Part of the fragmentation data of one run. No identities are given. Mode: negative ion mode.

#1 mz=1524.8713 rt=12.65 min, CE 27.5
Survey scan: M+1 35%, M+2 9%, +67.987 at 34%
mz:1456.877 ab:100; mz:306.084 ab:53; mz:328.066 ab:36; mz:1454.879 ab:16; mz:307.088 ab:14;
mz:182.972 ab:12; mz:427.504 ab:12; mz:363.192 ab:12; mz:521.649 ab:11

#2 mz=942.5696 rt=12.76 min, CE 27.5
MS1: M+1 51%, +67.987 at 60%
mz:112.987 ab:100; mz:91.978 ab:23; mz:118.003 ab:6; mz:164.011 ab:6; mz:197.940 ab:6;
mz:72.077 ab:6; mz:78.090 ab:5; mz:78.894 ab:5

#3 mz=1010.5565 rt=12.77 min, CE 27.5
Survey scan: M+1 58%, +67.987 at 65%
mz:112.987 ab:100; mz:91.975 ab:34; mz:180.974 ab:12; mz:895.565 ab:9; mz:305.894 ab:8;
mz:472.872 ab:8; mz:269.332 ab:8; mz:628.735 ab:8; mz:194.993 ab:7

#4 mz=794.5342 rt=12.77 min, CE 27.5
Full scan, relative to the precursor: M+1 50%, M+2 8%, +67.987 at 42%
mz:279.233 ab:100; mz:331.265 ab:21; mz:91.973 ab:14; mz:283.265 ab:11; mz:464.314 ab:8;
mz:780.384 ab:5; mz:290.090 ab:5; mz:170.863 ab:5; mz:260.812 ab:5; mz:230.091 ab:5;
mz:317.725 ab:4

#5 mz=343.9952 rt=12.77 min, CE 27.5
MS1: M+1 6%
mz:300.005 ab:100; mz:91.975 ab:78; mz:343.997 ab:73; mz:256.016 ab:53; mz:61.028 ab:31

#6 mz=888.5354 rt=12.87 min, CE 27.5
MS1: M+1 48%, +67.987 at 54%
mz:303.233 ab:100; mz:91.975 ab:90; mz:643.273 ab:26; mz:158.169 ab:22; mz:407.243 ab:22;
mz:752.571 ab:22; mz:811.364 ab:19; mz:131.158 ab:17

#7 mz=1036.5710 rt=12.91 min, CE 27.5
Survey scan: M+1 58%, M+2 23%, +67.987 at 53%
mz:112.987 ab:100; mz:91.977 ab:25; mz:91.971 ab:7; mz:180.975 ab:6; mz:142.118 ab:4;
mz:455.121 ab:4; mz:794.594 ab:3; mz:183.046 ab:3

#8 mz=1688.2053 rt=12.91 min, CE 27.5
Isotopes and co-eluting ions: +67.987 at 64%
mz:281.250 ab:100; mz:1336.812 ab:53; mz:808.340 ab:52; mz:1321.924 ab:52; mz:282.254 ab:47;
mz:215.505 ab:34; mz:218.922 ab:34; mz:176.628 ab:32; mz:167.489 ab:27; mz:125.330 ab:26

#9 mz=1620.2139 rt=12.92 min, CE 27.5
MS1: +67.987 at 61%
mz:281.249 ab:100; mz:772.588 ab:45; mz:283.265 ab:36; mz:508.343 ab:7; mz:281.278 ab:6;
mz:1351.354 ab:4; mz:669.736 ab:3; mz:213.988 ab:3; mz:273.450 ab:3; mz:313.719 ab:3;
mz:306.291 ab:3; mz:163.016 ab:2; mz:149.460 ab:2; mz:142.877 ab:2

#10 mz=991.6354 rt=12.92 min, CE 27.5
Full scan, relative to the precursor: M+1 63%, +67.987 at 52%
mz:112.987 ab:100; mz:91.973 ab:24; mz:795.639 ab:15; mz:91.980 ab:10; mz:168.045 ab:6;
mz:596.549 ab:4; mz:212.821 ab:3

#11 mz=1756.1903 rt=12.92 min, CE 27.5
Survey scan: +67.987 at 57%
mz:740.761 ab:100; mz:465.193 ab:99; mz:698.112 ab:90; mz:748.582 ab:86; mz:328.489 ab:80;
mz:316.798 ab:71; mz:154.532 ab:60; mz:156.655 ab:59; mz:159.282 ab:59; mz:190.963 ab:59;
mz:203.360 ab:57; mz:147.405 ab:55

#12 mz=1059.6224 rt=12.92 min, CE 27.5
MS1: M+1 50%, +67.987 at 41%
mz:112.987 ab:100; mz:91.976 ab:34; mz:180.974 ab:10; mz:650.055 ab:7; mz:1051.224 ab:7;
mz:426.932 ab:6; mz:89.107 ab:5

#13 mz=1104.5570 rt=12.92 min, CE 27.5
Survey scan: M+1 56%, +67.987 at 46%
mz:112.987 ab:100; mz:91.974 ab:40; mz:180.974 ab:17; mz:248.960 ab:14; mz:402.437 ab:9;
mz:424.192 ab:9; mz:878.602 ab:8; mz:173.832 ab:8; mz:214.112 ab:7; mz:173.817 ab:7

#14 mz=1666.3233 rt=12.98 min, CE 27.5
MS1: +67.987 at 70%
mz:795.639 ab:100; mz:796.645 ab:61; mz:1486.029 ab:11; mz:617.627 ab:10; mz:624.003 ab:10;
mz:752.206 ab:10; mz:1230.121 ab:10; mz:168.044 ab:9; mz:614.552 ab:9; mz:942.417 ab:9;
mz:441.529 ab:8; mz:196.433 ab:6; mz:182.746 ab:6; mz:146.136 ab:6; mz:163.193 ab:5;
mz:117.844 ab:4; mz:119.194 ab:4; mz:123.199 ab:4

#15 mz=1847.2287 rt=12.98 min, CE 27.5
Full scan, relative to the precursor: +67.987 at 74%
mz:596.485 ab:100; mz:986.697 ab:87; mz:1134.024 ab:85; mz:795.636 ab:82; mz:972.795 ab:81;
mz:1128.604 ab:80; mz:387.405 ab:72; mz:539.276 ab:66; mz:658.174 ab:61; mz:180.973 ab:61;
mz:219.228 ab:51; mz:183.851 ab:49

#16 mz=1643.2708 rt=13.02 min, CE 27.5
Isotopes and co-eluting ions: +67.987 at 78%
mz:795.638 ab:100; mz:796.644 ab:82; mz:168.044 ab:15; mz:281.250 ab:9; mz:504.660 ab:7;
mz:772.586 ab:6; mz:282.257 ab:6; mz:283.267 ab:5; mz:226.092 ab:5; mz:140.181 ab:4;
mz:139.234 ab:4; mz:170.922 ab:3; mz:119.350 ab:3; mz:159.935 ab:3

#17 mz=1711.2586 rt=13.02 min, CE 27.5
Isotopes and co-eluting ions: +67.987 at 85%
mz:795.640 ab:100; mz:796.645 ab:30; mz:1351.775 ab:29; mz:711.349 ab:22; mz:542.073 ab:21;
mz:373.690 ab:20; mz:441.698 ab:19; mz:168.044 ab:18; mz:246.586 ab:16; mz:226.299 ab:15;
mz:179.153 ab:12; mz:175.836 ab:12

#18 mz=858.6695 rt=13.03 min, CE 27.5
mz:281.249 ab:100; mz:798.650 ab:94; mz:91.975 ab:62; mz:309.281 ab:56; mz:168.044 ab:39;
mz:78.959 ab:17; mz:279.232 ab:17; mz:797.641 ab:14; mz:335.298 ab:13; mz:169.047 ab:13;
mz:255.235 ab:10; mz:796.633 ab:9; mz:600.014 ab:8; mz:307.264 ab:7; mz:283.262 ab:7;
mz:584.248 ab:7; mz:98.110 ab:7; mz:217.100 ab:6

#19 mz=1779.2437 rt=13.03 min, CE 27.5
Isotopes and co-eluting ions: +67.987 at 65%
mz:795.642 ab:100; mz:1360.348 ab:61; mz:270.383 ab:48; mz:251.345 ab:45; mz:365.772 ab:44;
mz:606.978 ab:42; mz:450.354 ab:40; mz:313.014 ab:35

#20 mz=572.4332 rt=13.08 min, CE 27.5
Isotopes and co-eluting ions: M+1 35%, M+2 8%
mz:572.432 ab:100; mz:91.973 ab:10; mz:233.156 ab:5; mz:91.979 ab:5; mz:477.246 ab:4;
mz:452.738 ab:3; mz:226.770 ab:3; mz:140.011 ab:2; mz:108.856 ab:2; mz:72.989 ab:2;
mz:307.914 ab:2; mz:73.944 ab:2

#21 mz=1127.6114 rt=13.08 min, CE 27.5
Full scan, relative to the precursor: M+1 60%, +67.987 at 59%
mz:112.987 ab:100; mz:91.974 ab:42; mz:248.962 ab:19; mz:180.975 ab:15; mz:795.639 ab:9;
mz:1112.767 ab:8; mz:434.952 ab:7; mz:145.825 ab:6

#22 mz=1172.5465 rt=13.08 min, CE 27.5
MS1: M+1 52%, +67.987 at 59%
mz:112.987 ab:100; mz:180.974 ab:33; mz:91.974 ab:29; mz:248.961 ab:18; mz:562.174 ab:11;
mz:1142.898 ab:11; mz:817.494 ab:9; mz:327.787 ab:9; mz:461.366 ab:9; mz:656.940 ab:8;
mz:435.210 ab:8

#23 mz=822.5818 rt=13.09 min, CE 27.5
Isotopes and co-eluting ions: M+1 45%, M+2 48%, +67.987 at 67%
mz:281.248 ab:100; mz:91.977 ab:42; mz:283.265 ab:36; mz:279.233 ab:31; mz:464.295 ab:12;
mz:202.065 ab:10; mz:88.032 ab:9

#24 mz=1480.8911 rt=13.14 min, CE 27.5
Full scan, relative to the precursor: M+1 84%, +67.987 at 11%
mz:306.083 ab:100; mz:1480.884 ab:79; mz:158.048 ab:32; mz:1377.745 ab:25; mz:1221.701 ab:23;
mz:310.103 ab:19; mz:323.154 ab:19; mz:120.837 ab:17; mz:125.994 ab:16

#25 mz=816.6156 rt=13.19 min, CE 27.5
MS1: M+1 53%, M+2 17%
mz:279.233 ab:100; mz:91.978 ab:33; mz:91.972 ab:32; mz:546.355 ab:20; mz:542.335 ab:19;
mz:599.931 ab:18; mz:699.706 ab:18; mz:735.008 ab:17; mz:652.193 ab:16; mz:155.188 ab:16;
mz:216.250 ab:16; mz:211.969 ab:14; mz:57.018 ab:13; mz:59.016 ab:12

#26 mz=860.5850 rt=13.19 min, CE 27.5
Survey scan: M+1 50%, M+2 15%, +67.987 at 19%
mz:327.233 ab:100; mz:308.269 ab:82; mz:307.264 ab:78; mz:283.243 ab:41; mz:309.272 ab:40;
mz:91.978 ab:38; mz:91.972 ab:18; mz:800.612 ab:17; mz:279.234 ab:16; mz:284.266 ab:15;
mz:741.409 ab:14; mz:599.854 ab:13; mz:339.129 ab:12; mz:593.080 ab:11; mz:375.778 ab:11;
mz:86.018 ab:10

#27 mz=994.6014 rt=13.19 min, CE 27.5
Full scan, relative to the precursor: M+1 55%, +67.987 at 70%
mz:112.987 ab:100; mz:91.978 ab:31; mz:91.972 ab:18; mz:457.181 ab:11; mz:585.340 ab:11;
mz:576.472 ab:11; mz:269.863 ab:10; mz:314.955 ab:9; mz:217.022 ab:9; mz:386.878 ab:9;
mz:189.074 ab:8; mz:107.052 ab:8

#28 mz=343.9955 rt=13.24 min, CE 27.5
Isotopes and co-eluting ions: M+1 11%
mz:91.973 ab:100; mz:300.004 ab:95; mz:343.994 ab:67; mz:256.014 ab:47; mz:95.923 ab:42;
mz:223.169 ab:39; mz:279.269 ab:37; mz:94.979 ab:37; mz:227.985 ab:36

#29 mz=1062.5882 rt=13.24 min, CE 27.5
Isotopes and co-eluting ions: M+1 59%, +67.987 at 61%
mz:112.987 ab:100; mz:91.975 ab:55; mz:180.973 ab:12; mz:275.275 ab:11; mz:729.018 ab:10;
mz:207.938 ab:10; mz:620.475 ab:9

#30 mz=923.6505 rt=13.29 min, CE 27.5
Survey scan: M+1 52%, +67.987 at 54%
mz:112.987 ab:100; mz:91.976 ab:35; mz:795.637 ab:18; mz:443.287 ab:8; mz:720.346 ab:7;
mz:613.050 ab:6; mz:275.839 ab:6; mz:153.945 ab:6; mz:488.371 ab:6; mz:151.863 ab:6;
mz:76.989 ab:5

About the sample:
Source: Mus musculus
Acquired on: Thermo Q Exactive Orbitrap
Sample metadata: material: blood plasma; treatment: vehicle; medium: control diet; sample source: Plasma; chromatography: Reversed phase; Thermo Acclaim C30 (150 x 2.1mm,3um); diet: ctrl
Project: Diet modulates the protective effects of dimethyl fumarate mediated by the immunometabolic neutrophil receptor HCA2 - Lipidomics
